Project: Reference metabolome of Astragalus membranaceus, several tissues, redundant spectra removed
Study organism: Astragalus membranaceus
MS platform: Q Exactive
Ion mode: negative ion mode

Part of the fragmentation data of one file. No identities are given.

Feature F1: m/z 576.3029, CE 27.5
61.9883 <100>; 278.2206 <4>; 279.2240 <2>

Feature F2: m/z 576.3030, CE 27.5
61.9883 <100>; 278.2210 <3>

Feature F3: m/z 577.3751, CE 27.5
577.3784 <100>; 50.7954 <9>; 52.2245 <8>; 53.9172 <8>; 69.8567 <8>
54.1226 <8>; 50.7921 <8>; 56.3863 <7>; 65.7334 <7>

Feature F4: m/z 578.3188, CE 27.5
61.9883 <100>; 280.2369 <5>; 281.2387 <3>; 279.2329 <2>

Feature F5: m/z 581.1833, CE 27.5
581.1833 <100>; 78.9590 <32>; 196.8949 <24>; 152.9957 <20>; 180.9003 <19>
116.9285 <18>; 179.8924 <16>; 236.9263 <16>; 115.9207 <15>; 181.9078 <10>
100.9336 <9>; 205.9080 <9>; 235.9181 <8>; 178.8837 <8>; 171.0065 <7>
206.9160 <7>; 164.9049 <7>; 99.9256 <6>; 545.1572 <4>; 150.9799 <2>
219.9229 <2>; 163.8970 <2>

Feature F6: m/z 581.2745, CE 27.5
581.2755 <100>; 478.3192 <19>; 349.7194 <18>; 342.9557 <18>; 525.8407 <17>
125.9348 <14>

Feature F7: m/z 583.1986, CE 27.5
583.1987 <100>; 78.9590 <35>; 152.9958 <22>; 196.8950 <22>; 115.9207 <20>
116.9286 <20>; 179.8926 <15>; 180.9002 <13>; 236.9261 <11>; 178.8844 <10>
205.9082 <8>; 255.2342 <8>; 181.9077 <7>; 100.9335 <5>; 99.9259 <5>
235.9181 <5>; 150.9797 <5>; 206.9159 <4>; 171.0062 <2>; 172.9547 <2>
547.1799 <2>; 475.1562 <2>

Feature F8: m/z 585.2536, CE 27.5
585.2535 <100>; 115.9207 <71>; 523.2526 <52>; 99.9258 <42>; 116.9285 <29>
100.9336 <22>; 393.3181 <14>; 479.2657 <8>; 511.2562 <7>; 493.2423 <6>
117.9362 <6>; 541.2626 <5>; 61.9884 <4>; 567.2452 <2>; 84.9388 <2>
461.2542 <2>; 481.2390 <2>; 279.2332 <1>

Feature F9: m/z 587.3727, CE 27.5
351.1136 <100>; 416.6683 <99>; 88.9597 <96>; 51.0280 <68>

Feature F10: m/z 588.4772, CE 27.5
350.2379 <100>; 552.4993 <58>; 333.2108 <51>; 80.9651 <39>; 79.9574 <35>
378.2327 <11>; 255.1956 <10>; 332.2257 <9>; 317.2150 <8>; 325.7048 <6>
520.9617 <6>; 287.7704 <6>; 438.8299 <6>; 175.1996 <5>; 366.2950 <5>
52.0225 <5>; 55.8931 <4>

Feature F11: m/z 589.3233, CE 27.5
75.0087 <100>; 293.2142 <3>

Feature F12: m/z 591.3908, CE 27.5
59.0138 <100>; 591.3904 <9>

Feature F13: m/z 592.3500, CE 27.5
61.9883 <100>; 59.0138 <12>

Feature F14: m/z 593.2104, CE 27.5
137.0245 <100>; 299.0777 <34>; 93.0345 <20>; 71.0139 <2>

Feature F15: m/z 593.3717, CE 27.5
183.1391 <100>; 593.3701 <68>; 309.2080 <12>; 296.2318 <11>; 165.1278 <10>
291.1972 <9>; 195.1388 <9>; 295.2284 <8>; 297.2355 <7>; 221.1547 <6>
278.2205 <6>; 277.2167 <5>; 227.1284 <4>; 223.1341 <4>; 172.1057 <3>
171.1026 <3>; 279.2244 <2>

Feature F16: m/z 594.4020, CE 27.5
383.7732 <100>; 256.1173 <91>; 158.0009 <81>; 252.2181 <80>

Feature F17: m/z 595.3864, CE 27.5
293.2128 <100>; 209.1187 <23>; 150.8172 <13>; 60.0591 <13>; 244.9604 <13>
237.1157 <12>; 64.9159 <11>

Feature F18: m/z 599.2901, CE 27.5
599.2889 <100>; 116.9285 <91>; 115.9206 <47>; 99.9256 <38>; 157.0872 <21>
255.2327 <19>; 100.9335 <19>; 378.1632 <5>; 403.8952 <4>; 77.1000 <4>

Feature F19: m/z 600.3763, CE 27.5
61.9883 <100>

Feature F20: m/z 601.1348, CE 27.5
96.9600 <100>; 96.9696 <44>; 78.9590 <27>; 259.0225 <21>; 601.1381 <15>
241.0119 <3>; 138.9805 <2>

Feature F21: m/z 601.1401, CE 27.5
96.9695 <100>; 78.9590 <81>; 259.0224 <73>; 96.9600 <60>; 601.1398 <26>
241.0124 <13>; 138.9801 <9>; 89.0244 <4>; 161.0453 <3>; 101.0242 <3>

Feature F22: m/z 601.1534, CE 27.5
282.0846 <100>; 150.0421 <67>; 318.0612 <38>; 565.1760 <2>

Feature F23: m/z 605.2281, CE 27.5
116.9285 <100>; 605.2278 <67>; 115.9207 <23>; 100.9336 <15>; 99.9257 <14>
170.9391 <11>; 255.2334 <6>; 587.2178 <4>; 142.9439 <3>; 184.9551 <2>
371.1537 <2>

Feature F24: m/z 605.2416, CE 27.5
605.2411 <100>; 514.2019 <46>; 529.2260 <36>; 501.2307 <19>; 457.2419 <19>
561.2538 <17>; 443.2216 <17>; 502.2388 <16>; 485.2405 <15>; 487.2139 <13>
513.1939 <7>; 442.2201 <4>; 470.2137 <4>; 460.2306 <3>; 445.2386 <3>
486.2024 <3>; 546.2189 <2>; 276.3082 <2>; 469.2005 <2>; 414.4418 <2>
57.8975 <2>; 95.9415 <2>

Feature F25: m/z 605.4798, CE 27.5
605.4821 <100>; 225.1496 <16>; 271.2277 <5>; 295.2280 <5>; 175.0398 <4>
279.2339 <3>; 225.2210 <3>; 222.8145 <3>; 277.2148 <3>

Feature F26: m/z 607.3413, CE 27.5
295.2290 <100>; 446.1954 <82>; 333.0978 <80>; 83.8650 <74>; 148.0970 <70>

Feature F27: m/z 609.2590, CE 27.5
116.9285 <100>; 99.9258 <5>; 549.2374 <3>

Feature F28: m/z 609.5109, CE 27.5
279.2328 <100>; 64.2154 <4>; 116.6615 <4>; 141.3784 <4>; 131.4716 <3>

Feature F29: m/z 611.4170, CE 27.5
59.0138 <100>; 277.2161 <10>

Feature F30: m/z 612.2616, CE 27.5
116.9285 <100>; 99.9259 <3>

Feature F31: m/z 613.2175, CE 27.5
96.9600 <100>; 59.0138 <2>; 94.9808 <2>

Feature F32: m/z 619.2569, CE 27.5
459.1835 <100>; 619.2571 <77>; 518.1969 <37>; 533.2194 <17>; 473.1988 <16>
474.2075 <5>; 587.2321 <4>; 503.1732 <3>

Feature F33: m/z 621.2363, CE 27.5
562.2224 <100>; 459.2195 <43>; 503.2087 <14>; 490.2006 <11>; 621.2330 <10>
533.2583 <8>; 501.2292 <6>; 474.2432 <6>; 489.1928 <6>; 431.2252 <5>
518.2325 <5>; 486.2077 <5>; 473.2377 <4>; 116.9284 <2>

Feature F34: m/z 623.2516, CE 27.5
503.2456 <100>; 623.2527 <24>; 297.2430 <22>; 529.2230 <22>; 579.2601 <12>
488.2227 <12>; 591.2245 <10>; 485.2332 <8>; 547.2369 <8>; 459.2191 <7>
457.2417 <7>; 547.4611 <6>; 487.2106 <6>; 476.2224 <6>; 171.1030 <5>
449.8906 <5>; 461.3812 <5>; 210.7565 <5>; 157.8263 <5>; 59.0139 <4>

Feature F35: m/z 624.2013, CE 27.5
150.0421 <100>; 282.0846 <72>; 133.0156 <4>; 78.9591 <3>

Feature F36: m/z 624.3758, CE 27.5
61.9883 <100>

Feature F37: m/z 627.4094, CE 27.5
61.9883 <100>; 627.4081 <19>

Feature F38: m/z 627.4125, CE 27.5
59.0139 <100>; 293.2124 <7>; 275.2013 <3>

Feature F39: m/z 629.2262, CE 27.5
629.2262 <100>; 497.1823 <19>; 524.1676 <8>; 496.1755 <8>; 509.2239 <6>
494.1932 <6>; 530.1835 <5>; 481.1915 <4>; 498.1926 <3>; 528.1680 <3>
514.1854 <3>; 467.2105 <3>; 73.0295 <2>; 539.1902 <1>; 493.1903 <1>
453.1956 <1>; 520.1755 <1>; 441.1972 <1>; 499.1986 <1>; 482.2009 <1>
483.1642 <1>; 496.7979 <1>

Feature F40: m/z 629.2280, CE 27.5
116.9285 <100>; 629.2282 <62>; 115.9205 <23>; 99.9258 <15>; 100.9334 <11>
611.2144 <5>; 279.2328 <5>; 170.9393 <5>; 337.2286 <4>; 406.2580 <3>
187.0985 <3>; 255.2334 <3>; 269.7877 <3>; 589.2723 <3>; 325.1971 <3>
155.1113 <3>; 230.0623 <3>; 126.1695 <2>

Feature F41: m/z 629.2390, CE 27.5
629.2390 <100>; 513.2279 <46>; 535.2114 <26>; 474.1988 <12>; 507.2225 <11>
469.2379 <9>; 569.2211 <6>; 611.2278 <6>; 553.2255 <5>; 460.1927 <3>
453.2057 <3>; 494.2105 <3>; 493.2016 <2>; 512.2246 <2>; 517.2223 <2>
520.1910 <2>; 485.2346 <2>; 206.0534 <1>; 375.3732 <1>; 304.1359 <1>
393.8047 <1>; 79.9749 <1>

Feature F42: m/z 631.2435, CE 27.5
116.9285 <100>; 99.9258 <5>

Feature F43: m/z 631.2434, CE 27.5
116.9285 <100>; 99.9257 <3>

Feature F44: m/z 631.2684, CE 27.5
513.2300 <100>; 545.2562 <87>; 471.2191 <72>; 530.2324 <32>; 485.2347 <32>
498.2071 <15>; 589.2479 <15>; 555.2485 <13>; 631.2686 <7>; 599.2407 <3>
457.2401 <2>; 587.2838 <2>; 445.2404 <2>; 470.2091 <2>

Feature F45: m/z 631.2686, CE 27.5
513.2297 <100>; 545.2570 <74>; 471.2199 <69>; 277.2173 <43>; 485.2363 <31>
530.2324 <25>; 183.1391 <19>; 165.1282 <17>; 589.2452 <17>; 555.2537 <15>
498.2094 <11>; 631.2676 <11>; 395.1482 <10>; 110.9853 <8>; 499.2224 <4>
599.2386 <4>; 152.9955 <3>; 587.2781 <3>; 78.9590 <3>; 486.2451 <3>
470.2122 <2>; 167.0112 <2>

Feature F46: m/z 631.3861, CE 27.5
59.0138 <100>; 149.0972 <36>; 277.2176 <7>; 631.3870 <4>

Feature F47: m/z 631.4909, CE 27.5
61.9883 <100>

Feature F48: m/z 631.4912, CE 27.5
61.9883 <100>

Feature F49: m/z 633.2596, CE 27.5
116.9286 <100>; 99.9258 <3>

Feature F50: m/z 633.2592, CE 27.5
116.9285 <100>

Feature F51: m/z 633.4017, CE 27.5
59.0138 <100>; 633.4032 <2>; 392.3159 <2>

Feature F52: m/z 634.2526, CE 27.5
61.9883 <100>

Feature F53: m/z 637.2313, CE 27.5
578.2173 <100>; 531.2404 <73>; 499.2131 <33>; 461.1990 <28>; 505.1879 <26>
516.2166 <17>; 534.2289 <16>; 491.1717 <16>; 500.2236 <15>; 506.1927 <15>
637.2285 <14>; 563.1913 <14>; 472.2267 <13>; 475.2129 <13>; 549.2518 <11>
471.2174 <10>; 484.1893 <10>; 447.2181 <9>; 502.2012 <9>; 503.2490 <9>
489.1859 <6>; 561.2138 <5>

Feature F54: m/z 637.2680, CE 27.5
605.2412 <100>; 502.2374 <89>; 487.2149 <80>; 517.2607 <57>; 501.2304 <43>
447.2597 <40>; 443.2259 <39>; 549.2907 <35>; 593.2768 <34>; 514.2031 <34>
485.2348 <32>; 460.2286 <31>; 519.2398 <31>; 529.2266 <29>; 457.2394 <27>
561.2516 <25>; 546.2272 <23>; 637.2635 <22>; 563.2267 <19>; 517.1874 <19>
471.2160 <11>; 459.2177 <10>

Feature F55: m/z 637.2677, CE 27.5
605.2412 <100>; 562.2227 <39>; 447.2554 <33>; 491.2455 <17>; 459.2200 <16>
637.2703 <15>; 474.2439 <13>; 550.2596 <10>; 431.2246 <9>; 432.2331 <9>
473.2372 <9>; 505.2615 <9>; 503.2095 <8>; 518.2319 <5>; 490.1975 <4>
446.2472 <4>; 577.2462 <4>; 490.2425 <4>; 609.2693 <3>; 501.2313 <3>
465.2654 <3>

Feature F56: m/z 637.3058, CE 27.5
116.9285 <100>; 637.3062 <62>; 99.9259 <16>; 115.9208 <16>; 59.0139 <13>
100.9336 <12>; 197.1185 <11>; 281.0485 <8>; 265.0548 <4>; 280.0414 <4>
279.0334 <4>; 309.0449 <3>; 282.0558 <2>; 297.0441 <2>

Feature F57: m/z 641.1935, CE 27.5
96.9600 <100>; 545.2368 <3>; 503.5950 <2>; 125.0239 <2>; 82.0622 <2>
511.5734 <2>; 552.8544 <2>

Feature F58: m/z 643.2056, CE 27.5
643.2059 <100>; 511.1618 <16>; 510.1549 <12>; 496.1354 <9>; 508.1775 <8>
544.1880 <6>; 538.1478 <6>; 512.1719 <5>; 523.2020 <5>; 507.1689 <2>
540.1643 <2>; 497.1420 <2>; 615.9258 <2>; 483.1977 <2>; 481.1942 <2>
570.1800 <2>; 553.1725 <2>; 87.8705 <1>; 152.0399 <1>; 73.0291 <1>
116.9285 <1>; 174.8253 <1>

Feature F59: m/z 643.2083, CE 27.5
96.9600 <100>; 583.1895 <3>

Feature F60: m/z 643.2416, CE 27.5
643.2420 <100>; 539.1944 <52>; 535.2001 <14>; 493.1927 <12>; 525.1799 <11>
552.2008 <3>; 507.1961 <3>; 57.0345 <3>; 116.9286 <3>; 520.1747 <3>
99.0450 <2>; 521.1828 <2>; 59.0138 <2>; 142.9466 <2>; 174.0631 <2>
91.0058 <2>

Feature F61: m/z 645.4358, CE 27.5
645.4367 <100>; 311.2234 <78>; 233.1160 <53>; 293.2138 <33>; 211.1333 <23>
197.1186 <19>; 215.1058 <13>; 199.1342 <13>; 333.2068 <4>; 181.1243 <4>
504.2675 <4>; 171.1028 <4>; 249.8787 <4>; 535.6255 <3>; 197.1972 <3>

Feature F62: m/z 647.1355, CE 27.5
111.0200 <100>; 305.0182 <35>; 110.0360 <4>

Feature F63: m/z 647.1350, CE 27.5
111.0200 <100>; 305.0184 <40>
